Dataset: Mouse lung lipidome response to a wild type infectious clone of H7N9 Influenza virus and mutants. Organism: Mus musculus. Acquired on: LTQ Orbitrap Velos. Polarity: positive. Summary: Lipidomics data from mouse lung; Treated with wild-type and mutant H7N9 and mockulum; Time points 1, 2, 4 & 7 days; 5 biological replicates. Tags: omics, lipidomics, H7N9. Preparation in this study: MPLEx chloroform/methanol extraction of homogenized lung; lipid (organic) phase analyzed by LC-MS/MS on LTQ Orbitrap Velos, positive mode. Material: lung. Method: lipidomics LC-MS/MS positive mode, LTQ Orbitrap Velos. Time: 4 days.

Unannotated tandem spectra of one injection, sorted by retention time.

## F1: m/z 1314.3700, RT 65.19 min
mz,intensity
300.9652,6
355.0408,13
505.1516,8
802.1019,9
895.1571,13
1248.1272,9
1249.1322,9
1264.4550,21
1265.4485,100
1278.2271,9

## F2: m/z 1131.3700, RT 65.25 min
mz,intensity
267.9818,6
355.0955,4
371.1974,6
445.3140,9
446.1954,10
460.0745,5
503.4184,6
728.2423,12
756.3405,8
788.8129,19
835.9678,14
939.9833,6
958.0255,7
1053.4561,18
1054.4692,100
1082.3209,12
1086.7384,17
1096.2637,42
1113.2540,11

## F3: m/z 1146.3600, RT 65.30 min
mz,intensity
281.1777,12
445.4868,19
504.3505,11
525.5651,15
546.4083,28
551.4673,14
578.5673,12
583.5249,24
585.3658,15
599.8700,15
609.2269,20
617.7766,12
663.4609,16
709.6513,22
744.6200,22
756.9111,28
807.7845,14
820.6246,13
825.8617,15
871.7151,35
891.5552,13
942.6528,15
956.0654,15
1010.0720,12
1015.3947,11
1016.9825,23
1040.8292,16
1069.2539,16
1073.5623,20
1083.1647,31
1087.1444,22
1088.5326,16
1101.9016,20
1110.9440,65
1127.9335,13
1129.1920,100

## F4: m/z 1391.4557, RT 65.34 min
mz,intensity
645.6304,35
822.9132,19
827.5272,32
1064.2014,18
1293.5216,15
1332.8981,100
1334.3325,43
1358.3451,41
1374.6377,76

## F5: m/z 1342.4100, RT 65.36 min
mz,intensity
282.2745,22
327.0648,10
345.0827,18
355.1307,19
356.1312,32
402.9404,6
418.1108,14
431.2679,25
432.0763,35
503.2382,42
503.8717,10
506.2202,10
523.3605,14
578.3100,15
580.1355,24
608.7614,13
657.8099,26
714.7158,18
739.2043,47
850.5186,25
866.7697,9
973.6157,16
1025.2269,18
1097.7236,15
1168.4435,14
1171.0361,18
1247.5164,11
1248.9009,14
1265.4023,100
1268.1234,11
1277.3765,23
1279.5391,32
1293.2418,27
1307.0505,44
1315.7543,19
1324.0374,58

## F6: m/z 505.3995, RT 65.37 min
mz,intensity
221.2203,11
223.1369,8
281.0697,60
282.0828,35
283.0804,100
284.2151,4
341.2545,5
343.0741,11
401.2339,7
415.1219,4
416.2371,5
417.0974,41
418.1568,5
431.3550,7
445.3950,9
447.0011,14
448.2689,4
459.3608,8
460.3593,25
469.5180,8
487.5225,58
488.4502,18
489.2109,6

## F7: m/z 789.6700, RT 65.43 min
mz,intensity
183.9840,100
185.0046,12
604.5450,7
771.7375,11

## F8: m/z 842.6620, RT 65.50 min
mz,intensity
184.0071,100
657.6365,21
701.6740,5
757.6246,17
783.6617,5
784.6692,7
823.9285,4
824.8326,14

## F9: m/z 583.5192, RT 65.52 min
mz,intensity
255.2740,7
267.1721,30
277.1962,8
279.2972,7
285.3276,32
287.2593,7
293.2505,8
295.2439,10
299.3107,11
309.2798,7
325.2966,12
327.3008,20
351.1080,9
379.2820,7
391.4158,8
395.1103,16
435.3724,14
451.2774,9
453.3328,19
463.4114,7
467.4164,10
468.4877,8
495.2739,11
509.3859,12
520.4773,28
522.8548,13
523.4867,32
524.3875,8
525.3984,20
527.5175,18
533.5996,8
538.6352,8
547.5414,7
565.5012,100
566.5004,31
574.2982,10

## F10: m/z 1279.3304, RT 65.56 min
mz,intensity
267.0400,31
268.8589,19
281.0985,59
282.0632,24
283.0977,19
341.0136,78
342.1550,15
354.9782,100
356.1263,48
356.9722,17
371.1601,28
372.1496,36
384.3030,13
404.2899,20
429.0371,92
430.1242,65
431.0953,18
445.0998,77
447.0989,25
504.1064,30
505.1213,36
519.1011,21
519.7543,12
521.2678,15
672.7773,16
737.7912,13
757.7156,23
779.6079,15
826.3732,20
829.0306,12
875.1208,17
949.9701,15
1052.1683,15
1162.2026,17
1222.4154,23
1262.2249,81

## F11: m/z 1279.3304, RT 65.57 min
mz,intensity
267.0742,19
281.0721,13
282.1255,14
325.0046,14
325.9453,12
341.0113,51
342.0416,15
355.0979,84
356.1772,41
370.9823,96
372.0560,23
415.1195,8
429.0288,66
430.1415,54
445.0175,100
446.1589,31
503.1771,20
504.1103,9
519.2919,18
520.3079,31
668.2229,11
741.2521,16
770.6442,8
838.6069,13
871.8700,11
878.6611,7
925.3552,9
1163.9115,7
1189.2999,10
1192.3990,8
1194.6368,15
1219.7671,8
1220.8433,8
1234.8556,7
1261.2365,32
1262.1757,22

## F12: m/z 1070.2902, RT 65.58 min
mz,intensity
237.0045,100
237.9771,32
280.9968,5
311.0421,18
311.9949,7
341.0140,7
355.0965,14
355.9932,7
371.0668,10
372.1296,7
385.1335,8
429.0563,9
430.1057,7
445.1845,6
459.2385,5
460.1685,6
504.2519,5
534.2593,7
607.2306,5
608.1760,6
682.2708,6
756.2914,7
1053.0549,5

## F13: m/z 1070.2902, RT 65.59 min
mz,intensity
237.0750,100
266.9667,5
281.0192,6
311.0934,21
341.0075,8
355.0558,19
371.0984,13
385.1687,7
429.1194,14
445.1707,8
459.1436,9
503.1521,4
533.1742,7
607.1347,10
681.2842,7
755.3572,6

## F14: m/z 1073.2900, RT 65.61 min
mz,intensity
223.0633,7
237.0790,100
238.0796,33
239.0758,22
311.0981,4

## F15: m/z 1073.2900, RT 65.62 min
mz,intensity
237.0225,100
238.0095,58
239.0221,32
240.0748,8
266.9897,5
268.9355,4
280.9984,7
282.9726,5
311.0784,9
312.1142,12
313.0661,4
340.9931,6
355.0348,7
356.1397,14
357.1069,12
371.1614,8
372.1734,9
373.0339,5
385.1571,4
429.1433,12
430.1704,8
445.2424,6
446.2030,5
608.2442,6
683.3157,4
758.2041,8
1055.2308,6

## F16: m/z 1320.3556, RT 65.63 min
mz,intensity
325.0425,15
367.2975,13
553.6116,22
604.7887,25
630.7954,22
662.4845,21
671.1985,14
726.6832,18
737.6392,28
756.5934,29
823.6324,15
825.7896,25
848.6743,19
866.9476,34
873.9030,31
881.7312,16
888.8105,14
920.9071,13
938.7506,22
1020.5500,37
1061.0461,13
1064.8995,19
1132.0726,28
1151.1719,19
1165.6420,32
1219.5828,19
1234.2493,32
1246.0992,32
1259.1794,65
1261.7473,25
1263.1123,95
1290.5912,15
1291.6184,27
1303.2173,100
1304.2462,38
1305.9459,31

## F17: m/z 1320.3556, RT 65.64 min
mz,intensity
367.1698,11
502.5590,56
519.0635,14
593.2668,33
639.3235,29
669.5328,24
670.7705,30
697.1017,34
846.5184,44
857.6610,35
868.8854,43
902.8433,19
931.5643,13
939.9435,32
943.3402,13
954.9397,59
967.2043,51
1008.1097,23
1064.5226,13
1097.9432,28
1105.2306,11
1157.3618,15
1180.1262,43
1204.0459,32
1247.9685,32
1259.2776,36
1262.5460,27
1271.5829,59
1289.8698,18
1302.6223,100
1303.3875,55

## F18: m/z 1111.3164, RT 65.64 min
mz,intensity
415.3577,14
445.5384,12
500.5796,9
505.2446,12
565.2763,17
706.8538,14
747.6993,11
808.6320,10
810.7231,15
811.5797,9
823.8899,9
837.8304,12
859.8772,16
860.6844,16
895.8411,22
908.6139,13
918.5280,12
922.0477,11
937.0442,10
943.4598,18
950.2743,15
957.1687,11
962.6669,12
994.7322,10
1027.8820,12
1038.9985,12
1050.1588,15
1051.2339,29
1052.0946,44
1066.1176,10
1069.9227,11
1077.1489,14
1080.2405,14
1093.9989,74
1095.1014,100
1096.2220,18

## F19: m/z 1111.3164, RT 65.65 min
mz,intensity
585.7845,12
597.5294,8
718.6899,11
755.9208,11
757.6917,8
783.7905,8
807.7120,8
809.8140,8
812.9443,12
838.9369,19
855.6406,11
859.6824,15
864.7855,8
875.3986,11
884.9733,9
911.3854,13
946.0541,8
949.7158,8
953.2422,10
1021.3756,10
1023.2367,18
1024.0575,8
1026.3807,21
1033.7426,8
1036.0504,16
1036.8340,9
1051.0637,40
1051.9961,47
1067.0923,21
1068.3248,23
1070.2329,8
1076.0579,23
1084.1521,10
1093.0656,100
1094.1746,58
1095.0551,11

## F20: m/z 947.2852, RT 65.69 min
mz,intensity
531.4518,8
546.5729,8
549.6906,10
577.4365,10
601.5554,14
622.6044,9
624.7109,9
628.5693,10
639.7684,15
663.5736,24
665.5142,11
666.5820,11
687.5857,8
689.6262,20
690.5551,27
691.4386,9
733.7273,9
744.8754,15
748.8281,9
785.6538,11
820.5830,11
823.9390,25
830.2148,11
845.2483,14
863.6176,13
865.9547,9
883.8978,100
887.6720,9
888.7048,16
889.7255,14
901.9615,14
902.9835,9
904.9171,15
917.0331,16
928.8488,78
929.7368,65

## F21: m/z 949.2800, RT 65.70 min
mz,intensity
303.1794,18
347.3429,12
450.1993,13
497.2440,19
547.6688,12
550.4576,10
615.7537,15
624.6202,14
638.0952,24
661.6831,19
666.6934,19
692.7548,16
695.5566,17
722.3389,16
748.8665,15
801.7701,14
803.8711,24
813.7587,12
815.0481,15
819.3663,10
830.7678,12
838.8269,50
861.2130,16
864.7257,66
867.7131,34
888.0977,11
889.7977,24
890.8842,19
892.9379,16
894.1060,17
904.6061,42
913.7898,35
914.9584,15
916.0972,12
930.9191,100
931.9424,58

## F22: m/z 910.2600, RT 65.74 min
mz,intensity
149.0448,82
150.0437,17
151.0417,23
167.0553,17
221.0840,83
222.0849,31
223.0804,39
225.0429,57
226.0430,21
227.0387,25
239.0947,35
241.0916,16
281.0514,36
282.0514,18
283.0486,28
285.0090,31
287.0068,28
299.0619,40
300.0620,28
301.0590,43
341.0172,38
342.0180,29
343.0154,46
344.0166,16
355.0699,65
356.0703,54
357.0675,100
358.0680,31
359.0292,56
360.0287,43
361.0261,79
362.0264,25
402.9830,16
417.0336,18
430.0892,16
431.0867,29

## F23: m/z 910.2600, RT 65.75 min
mz,intensity
267.0034,6
268.9864,4
281.0498,10
282.0241,6
283.0376,9
341.0162,13
342.0409,13
343.0304,24
344.0220,8
345.0135,6
355.0722,29
356.0785,24
357.0908,45
358.1011,18
359.0527,11
429.1142,40
430.1350,46
431.0964,100
432.0794,38
433.0613,36
505.1591,8
893.1042,14

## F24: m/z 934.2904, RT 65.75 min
mz,intensity
341.0019,21
355.1697,26
429.1681,83
460.6874,17
538.1136,16
543.8633,17
572.5074,21
577.5342,27
578.6777,21
579.5758,33
591.6205,21
605.5872,40
632.6240,20
633.5033,18
634.6324,51
649.8441,22
650.7062,31
652.6077,17
678.7046,16
715.5187,20
756.7438,14
769.5760,14
794.7062,15
844.2649,18
857.3846,15
870.1013,14
870.9465,38
873.6948,19
874.7898,34
875.7350,18
888.7839,53
889.4043,36
898.8596,14
915.8975,53
916.7205,100
919.8577,19

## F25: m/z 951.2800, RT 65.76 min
mz,intensity
237.0652,17
290.8494,12
299.1708,23
311.1118,12
323.9550,13
355.1079,45
372.1306,18
433.4962,16
438.1497,31
520.3947,10
549.3970,38
580.2964,12
605.6578,12
649.3575,20
665.1847,32
668.7914,15
669.5904,15
671.7610,19
695.5538,18
697.8451,21
742.8645,16
745.7780,100
781.7599,15
782.7042,38
801.8799,13
819.6223,34
865.9587,29
867.1158,65
886.8594,43
890.7003,29
894.9807,12
912.1108,17
915.6486,14
918.9518,27
933.1154,24
934.2223,19

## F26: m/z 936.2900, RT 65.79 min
mz,intensity
306.0386,17
341.6530,27
355.1437,18
399.2825,14
429.0959,38
430.0394,24
505.5739,12
558.9805,17
575.3740,9
604.6268,15
606.5795,16
608.7255,11
633.5713,11
634.6904,22
635.5441,14
654.6754,8
677.3916,8
679.4783,9
682.3036,15
684.3531,33
708.5531,8
782.0125,11
818.9365,23
824.1512,12
833.7285,14
844.8978,9
849.7239,9
854.8912,10
869.0105,10
876.6929,20
890.7927,23
900.7422,17
902.4446,15
917.7535,53
918.7845,100
922.1588,9

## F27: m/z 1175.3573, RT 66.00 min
mz,intensity
163.0603,5
223.0630,7
237.0790,100
238.0794,21
239.0755,12
311.0987,5

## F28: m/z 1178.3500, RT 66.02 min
mz,intensity
163.0604,6
223.0641,8
237.0792,100
238.0795,33
239.0758,32
311.0990,4

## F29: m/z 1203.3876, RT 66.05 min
mz,intensity
429.2646,7
430.2158,22
507.4059,14
549.5146,9
837.6825,15
847.2201,21
855.9880,6
885.9185,28
1005.0897,5
1087.0244,12
1127.0950,100
1185.8953,14
1187.0723,34

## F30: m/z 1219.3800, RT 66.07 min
mz,intensity
320.3253,31
355.1040,87
504.2096,34
617.3229,83
643.5242,17
708.7628,23
777.8463,62
802.6227,34
898.7712,73
1096.1018,36
1130.7729,99
1142.4496,45
1183.1071,100
1200.9034,59

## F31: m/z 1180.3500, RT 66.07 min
mz,intensity
127.9098,7
156.8076,8
187.8775,6
204.9345,6
223.0644,9
237.0791,100
238.0793,47
239.0751,46
240.0774,15
245.9176,10
282.3547,8
421.1346,6
461.9201,8
505.4492,7
720.9590,7
746.5682,7
820.4775,7
1011.7318,7
1159.6704,8

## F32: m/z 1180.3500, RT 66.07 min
mz,intensity
1131.2264,100

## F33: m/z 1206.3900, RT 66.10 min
mz,intensity
313.1674,13
317.3612,13
416.3425,16
463.3191,10
547.4594,15
698.1686,9
824.8508,31
878.0083,11
880.6483,15
915.9042,32
1101.3927,11
1107.1776,6
1127.6147,32
1129.4579,100
1162.2026,15
1170.8862,9
1183.4657,31
1189.3984,19

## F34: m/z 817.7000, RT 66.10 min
mz,intensity
184.0297,100
184.9933,19
186.0106,5
798.7607,8
799.7460,18

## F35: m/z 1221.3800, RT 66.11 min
mz,intensity
601.4540,31
632.3193,21
685.5331,42
756.9795,22
770.7469,15
917.7452,22
1001.9835,31
1036.1345,19
1083.9335,35
1098.2446,73
1101.0244,28
1110.2299,49
1119.5348,28
1133.0624,39
1134.8151,53
1144.5728,86
1157.2843,34
1160.8907,34
1162.1458,35
1172.3872,100
1203.2603,67

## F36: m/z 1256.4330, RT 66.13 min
mz,intensity
403.8824,46
564.1852,100
583.2235,44
630.5281,33
638.6473,12
645.3807,33
648.5082,77
651.5770,45
788.8082,28
808.8286,25
812.8054,35
838.8279,17
914.5697,17
948.9786,40
952.2859,34
1013.7786,71
1023.1825,13
1046.9897,27
1068.1549,44
1116.1107,21
1125.8049,51
1128.0157,54
1154.1361,91
1183.1353,21
1221.2419,28
1239.4817,59
1240.3300,24
1241.4099,29

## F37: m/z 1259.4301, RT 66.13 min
mz,intensity
282.8301,11
384.6516,27
390.2696,20
504.3972,28
677.3426,44
749.5188,29
776.1852,47
835.4604,16
836.7122,83
867.9304,13
911.9875,23
921.9044,34
953.8755,17
994.5544,32
998.0945,20
1018.2217,29
1101.9556,66
1104.2333,19
1150.2375,28
1160.4965,46
1168.8430,16
1196.7373,21
1223.6508,45
1241.2137,43
1242.2181,100
1243.2692,26

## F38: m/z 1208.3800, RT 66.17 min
mz,intensity
346.0527,11
445.2367,43
478.7170,30
523.4946,21
555.4766,19
582.6351,15
586.4879,46
587.4610,23
590.1829,23
680.4082,14
695.5409,32
730.8159,28
735.7931,39
793.1582,40
794.6379,18
839.0459,25
877.3145,47
904.3901,24
906.3221,36
924.8180,22
950.3739,39
955.5522,33
956.4950,22
980.0608,25
985.9036,20
1054.1952,40
1078.3856,37
1121.0796,11
1131.6825,100
1146.1543,21
1147.9913,33
1151.6589,18
1163.7822,73
1166.9156,25
1191.0656,29
1206.5884,13

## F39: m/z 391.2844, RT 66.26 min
mz,intensity
71.0491,12
113.0565,34
149.0145,88
166.9951,17
260.9941,20
279.1194,100
373.3504,10

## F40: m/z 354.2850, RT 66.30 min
mz,intensity
103.0360,100
175.0669,70
337.2209,30
